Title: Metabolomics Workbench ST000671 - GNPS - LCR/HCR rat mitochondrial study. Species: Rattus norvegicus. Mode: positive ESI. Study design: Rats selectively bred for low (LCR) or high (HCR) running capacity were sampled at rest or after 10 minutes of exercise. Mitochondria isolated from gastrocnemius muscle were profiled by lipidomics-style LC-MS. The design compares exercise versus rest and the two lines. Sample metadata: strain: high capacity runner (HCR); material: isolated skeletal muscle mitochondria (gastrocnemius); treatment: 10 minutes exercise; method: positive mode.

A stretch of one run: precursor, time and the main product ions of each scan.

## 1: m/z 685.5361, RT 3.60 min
Product m/z: 59.0630,102.1281,102.1367,685.5386
INTENSITY: 64,28,15,999

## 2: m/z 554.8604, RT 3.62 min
Product m/z: 57.0751,121.0637,122.0704,147.0930,166.0954,233.1979,234.1915,277.2220,403.3088,432.7534,433.2483,489.8207,537.3800,554.8669
INTENSITY: 63,121,35,38,20,120,16,70,84,153,22,23,49,999

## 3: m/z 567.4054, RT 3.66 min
Product m/z: 57.0750,121.0639,133.0851,147.0838,165.0874,175.0867,193.1213,233.1888,255.1695,277.2158,277.2268,446.7594,567.4031
INTENSITY: 15,34,21,25,6,12,12,45,19,7,15,28,999

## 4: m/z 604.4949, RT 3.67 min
Product m/z: 57.0689,89.0572,121.0718,133.0886,166.0912,167.0934,177.1142,178.1205,191.1102,277.2155,360.1991,361.2218,362.2152,362.2332,363.2154,363.2305,473.3238,473.3442,474.3366,475.3336,586.4641,587.4547,587.4958,604.4933
INTENSITY: 10,26,28,29,33,16,22,23,17,74,12,60,60,16,52,16,73,55,81,269,10,131,31,999

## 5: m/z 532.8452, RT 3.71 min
Product m/z: 57.0737,77.0370,89.0595,121.0651,133.0847,135.0806,147.0827,149.0948,165.0899,177.1122,191.0997,209.1165,233.1887,277.2163,321.2451,403.2340,411.2368,515.3590,516.3660,532.8474
INTENSITY: 37,27,84,80,116,27,21,42,81,55,26,53,149,168,21,320,47,999,70,428

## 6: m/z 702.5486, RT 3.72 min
Product m/z: 89.0650,121.0649,131.0673,133.0864,177.1127,233.1951,277.2155,291.2320,447.2639,559.3779,573.3557,573.3966,685.5007,685.5350,702.5481
INTENSITY: 9,6,7,14,18,9,14,9,26,100,7,98,30,114,999

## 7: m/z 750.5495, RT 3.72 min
Product m/z: 133.0646,247.1322,249.1855,267.1726,377.2639,465.2951,465.3409,471.3293,491.2542,527.3640,539.3657,603.3944,715.4773,715.5145,733.5345,750.5517
INTENSITY: 53,18,37,19,205,25,265,292,272,81,27,244,141,496,95,999

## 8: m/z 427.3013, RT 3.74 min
Product m/z: 121.0633,133.0849,147.0806,165.0936,277.2178,315.1869,427.3027
INTENSITY: 199,156,27,290,38,932,999

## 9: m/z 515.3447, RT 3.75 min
Product m/z: 165.0832,165.0969,271.1504,272.1555,273.1565,277.2183,278.2198,384.2775,385.2886,386.2855,498.4038,498.4227,506.8588,515.3413
INTENSITY: 44,44,132,194,199,29,57,180,371,101,26,26,77,999

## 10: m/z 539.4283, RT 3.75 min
Product m/z: 57.0759,89.0616,121.0650,131.0755,133.0834,133.0962,165.0904,233.1887,277.2209,315.1793,427.3075,539.4243
INTENSITY: 21,85,190,110,56,24,96,84,223,675,999,594

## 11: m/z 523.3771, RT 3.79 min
Product m/z: 121.0604,133.0845,175.0968,514.8546,523.3786
INTENSITY: 23,12,42,48,999

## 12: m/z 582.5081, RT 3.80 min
Product m/z: 88.0797,88.1132,582.5056
INTENSITY: 21,338,999

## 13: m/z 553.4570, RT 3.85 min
Product m/z: 59.0625,553.4564
INTENSITY: 106,999

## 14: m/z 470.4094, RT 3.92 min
Product m/z: 57.0753,89.0593,94.0725,121.0664,122.0666,123.0665,133.0850,135.1171,139.0750,147.0834,149.0817,165.0886,165.1012,166.0962,167.0960,210.1303,227.1280,228.1311,229.1329,229.1539,339.2497,340.2565,341.2593,470.4127
INTENSITY: 18,8,8,48,18,14,16,9,10,12,7,39,16,46,25,12,230,342,259,9,26,82,110,999

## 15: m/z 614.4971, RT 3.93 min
Product m/z: 89.0615,100.1147,133.0855,135.0802,165.0912,177.0927,177.1141,184.0774,209.1147,233.1869,271.1512,277.2187,291.2306,359.2042,429.2825,471.3308,485.3478,485.3825,515.3696,597.4198,597.4684,614.4982
INTENSITY: 7,21,12,9,23,27,15,7,22,16,13,32,31,143,16,245,205,17,17,6,251,999

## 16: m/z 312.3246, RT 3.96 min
Product m/z: 73.0311,89.0634,93.0689,121.0682,165.0946,183.1036,239.1475,295.1895,312.3280
INTENSITY: 26,9,43,38,6,203,73,34,999

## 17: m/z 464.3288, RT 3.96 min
Product m/z: 57.0730,57.0788,89.0594,105.0741,121.0637,165.1009,175.0972,189.1236,191.1095,197.1122,207.0346,209.1348,233.1898,277.2159,321.2437,423.2961,447.1099,464.3302
INTENSITY: 15,23,8,12,20,10,48,6,11,25,17,12,58,10,14,8,17,999

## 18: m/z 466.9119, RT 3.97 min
Product m/z: 466.4158,466.8011
INTENSITY: 80,999

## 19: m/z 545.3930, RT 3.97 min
Product m/z: 57.0707,87.0496,121.0619,131.0691,133.0902,147.0791,147.0837,201.1250,209.1266,233.1811,233.1951,235.1287,259.2113,277.2160,279.1540,427.2910,543.6480,545.3900
INTENSITY: 25,18,29,15,38,32,16,9,48,10,20,61,53,92,44,27,15,999

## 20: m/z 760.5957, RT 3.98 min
Product m/z: 133.0862,177.1111,184.0732,233.1930,273.2232,277.2217,291.2323,417.3686,491.2903,617.4240,631.3308,631.4301,743.5651,760.5892
INTENSITY: 13,9,28,5,9,16,7,28,17,36,8,10,112,999

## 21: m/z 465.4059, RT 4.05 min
Product m/z: 57.0717,59.0603,87.0469,121.0672,233.1908,277.2183
INTENSITY: 739,889,420,440,687,999

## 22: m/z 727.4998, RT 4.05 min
Product m/z: 133.0806,175.0946,727.4914
INTENSITY: 50,8,999

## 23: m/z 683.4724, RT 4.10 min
Product m/z: 147.0833,165.0866,177.1221,233.1979,275.2321,277.2190,303.2327,319.2497,319.2643,337.1804,623.1949,666.3646,683.4660
INTENSITY: 20,22,11,19,14,42,22,8,11,8,11,119,999

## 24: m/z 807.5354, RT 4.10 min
Product m/z: 133.0862,147.0825,184.0717,257.1906,289.2471,557.8374,656.4026,807.5382
INTENSITY: 10,28,38,14,10,20,37,999

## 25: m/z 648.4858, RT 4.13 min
Product m/z: 133.0854,213.0836,227.1206,233.1963,241.1187,257.1129,319.1441,319.1613,325.2131,369.2259,407.2023,437.3442,519.3299,631.4527,631.4847,648.4855
INTENSITY: 47,37,17,13,26,34,28,15,20,33,63,18,198,408,70,999

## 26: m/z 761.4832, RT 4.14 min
Product m/z: 179.1057,219.1745,618.4281,688.3928,744.4567,744.5721,761.4825
INTENSITY: 31,813,19,22,76,28,999

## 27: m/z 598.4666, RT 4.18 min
Product m/z: 57.0740,184.0694,271.1507,598.4620
INTENSITY: 34,61,18,999

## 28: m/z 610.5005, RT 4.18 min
Product m/z: 57.0703,85.1052,88.1134,88.1256,133.0878,175.1010,184.0767,211.1653,233.1861,277.2183,425.0938,489.2509,593.2556,593.2774,593.3166,593.4426,610.5043
INTENSITY: 68,42,202,28,52,40,61,153,80,267,124,33,73,642,147,110,999

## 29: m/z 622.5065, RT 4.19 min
Product m/z: 100.1134,121.0654,133.0835,134.0886,147.0807,177.1158,209.1194,260.2052,277.2178,279.2255,493.1627,493.2921,493.3053,578.3096,605.4073
INTENSITY: 113,54,126,51,40,94,47,53,55,234,48,24,73,79,999

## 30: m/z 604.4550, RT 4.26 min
Product m/z: 57.0707,119.0864,133.0788,165.0866,177.1092,257.1192,277.2165,325.2225,363.1595,363.1831,437.3345,475.2865,475.3032,587.3224,587.4160,587.4418,604.4489
INTENSITY: 22,71,125,139,58,92,48,104,41,357,30,63,123,175,304,651,999

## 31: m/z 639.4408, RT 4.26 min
Product m/z: 87.0428,113.1329,233.1929,622.3091,639.4442
INTENSITY: 25,19,45,147,999

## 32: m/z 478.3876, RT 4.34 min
Product m/z: 88.0770,88.1125,377.1864,478.3819
INTENSITY: 183,999,64,872

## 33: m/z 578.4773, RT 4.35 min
Product m/z: 57.0710,89.0615,100.1116,121.0642,133.0845,134.0887,165.0913,209.1199,210.1191,277.2126,279.2351,321.2481,322.2491,447.2430,447.2674,449.2510,561.3846
INTENSITY: 31,78,282,40,72,54,40,90,45,86,52,74,37,22,33,66,999

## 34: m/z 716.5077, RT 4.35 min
Product m/z: 133.0869,147.0835,177.1242,193.1210,209.1161,265.1581,275.2371,291.2239,321.2339,335.2539,417.3629,417.3903,573.3991,573.4246,681.4767,699.5324,699.5477,716.5138
INTENSITY: 11,8,33,18,26,32,11,28,12,12,51,44,103,16,177,127,51,999

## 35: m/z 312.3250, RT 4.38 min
Product m/z: 73.0269,73.0338,77.0402,95.0482,121.0687,165.0852,183.1009,221.1166,239.1399,239.1523,295.1848,295.2246,312.3275
INTENSITY: 5,7,7,8,20,12,117,9,17,9,35,10,999

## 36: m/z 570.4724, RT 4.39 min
Product m/z: 57.0750,88.1090,100.1166,121.0728,133.0829,177.1191,233.1908,277.2132,315.1832,441.3194,445.0067,570.4751
INTENSITY: 30,9,70,44,12,40,31,100,134,21,64,999

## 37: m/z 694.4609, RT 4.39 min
Product m/z: 88.1149,133.0902,407.2802,477.3473,579.5387,595.3193
INTENSITY: 43,27,163,177,999,28

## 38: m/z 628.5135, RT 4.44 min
Product m/z: 121.0661,133.0856,135.0811,165.0894,177.1124,209.1202,291.2297,335.2578,359.2026,417.3720,461.3830,485.3470,611.4877,628.5134
INTENSITY: 17,30,7,17,12,8,48,9,61,24,7,305,269,999

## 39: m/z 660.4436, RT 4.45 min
Product m/z: 133.0882,179.0695,277.2237,291.1961,335.2210,419.1580,419.1772,494.2794,531.3038,598.2482,660.4459
INTENSITY: 9,71,7,138,15,14,21,18,9,20,999

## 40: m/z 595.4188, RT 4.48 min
Product m/z: 57.0698,113.1274,175.0096,215.1400,256.9615,275.2369,391.2648,488.0703,595.4235
INTENSITY: 9,13,16,52,29,20,47,26,999

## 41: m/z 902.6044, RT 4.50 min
Product m/z: 565.2961,624.4922,624.5106,842.4901,885.4877,902.5917
INTENSITY: 31,54,207,50,52,999

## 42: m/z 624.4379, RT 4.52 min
Product m/z: 121.0677,165.0954,177.1080,225.1804,233.1923,277.2177,512.1935,568.2339,607.4136,610.3513,622.4458,624.4382
INTENSITY: 18,43,30,28,34,18,109,35,18,9,19,999

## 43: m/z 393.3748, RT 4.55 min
Product m/z: 67.0590,149.0231,150.0287,151.0272,167.0303,168.0389,169.0405,281.1646,333.0345
INTENSITY: 27,999,769,776,146,210,105,258,59

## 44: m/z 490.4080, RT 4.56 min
Product m/z: 55.0587,83.0861,100.1126,249.0648,305.1217,360.2134,361.2050,417.1475,417.2588,473.3265
INTENSITY: 59,31,618,108,40,86,340,23,163,999

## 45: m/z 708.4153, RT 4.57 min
Product m/z: 88.0775,88.1135,233.1850,277.2155,621.3069,691.4570,706.2026,708.4127
INTENSITY: 10,202,7,10,12,36,5,999

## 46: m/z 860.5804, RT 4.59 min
Product m/z: 100.1167,133.0838,184.0771,223.1350,239.1261,240.1243,240.1374,240.1945,267.1229,277.2141,361.2691,385.2738,413.2764,515.3616,643.2922,677.4750,801.4126,801.4386,823.5553,825.4885,825.5392,842.5692,843.5190,843.5547,860.5883
INTENSITY: 11,22,10,11,6,20,92,47,12,13,270,250,23,26,38,29,21,32,22,90,33,33,205,11,999

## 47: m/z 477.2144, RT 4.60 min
Product m/z: 163.1100,193.0396,205.0455,213.1628,215.1444,223.0502,243.1741,271.2056,279.1150,305.0308,335.1771,343.0864,361.0941,417.1575
INTENSITY: 31,23,25,31,80,130,27,112,181,112,460,32,297,999

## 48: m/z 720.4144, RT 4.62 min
Product m/z: 83.0876,100.1131,165.0929,233.1898,277.2164,321.2398,479.2598,591.3776,621.3055,720.4108
INTENSITY: 10,104,6,15,21,8,11,8,89,999

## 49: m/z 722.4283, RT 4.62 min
Product m/z: 100.1133,102.1288,509.1881,565.2510,621.3069,622.3159,623.3207,720.1224,722.4247
INTENSITY: 14,177,7,9,120,10,14,7,999

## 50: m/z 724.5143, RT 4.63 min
Product m/z: 100.1136,101.1172,102.1297,103.0876,103.1313,104.1378,184.0755,621.3032,622.3099,623.3167,625.4081,683.2085,683.2257,724.5144
INTENSITY: 60,21,532,23,175,32,22,72,181,316,124,129,135,999

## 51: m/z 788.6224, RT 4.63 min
Product m/z: 133.0862,277.2166,337.2731,491.2738,513.3536,599.5043,603.3974,603.4131,621.3028,647.5179,659.4658,771.5150,771.6077,788.6186
INTENSITY: 19,45,837,17,23,67,55,39,20,81,36,196,74,999
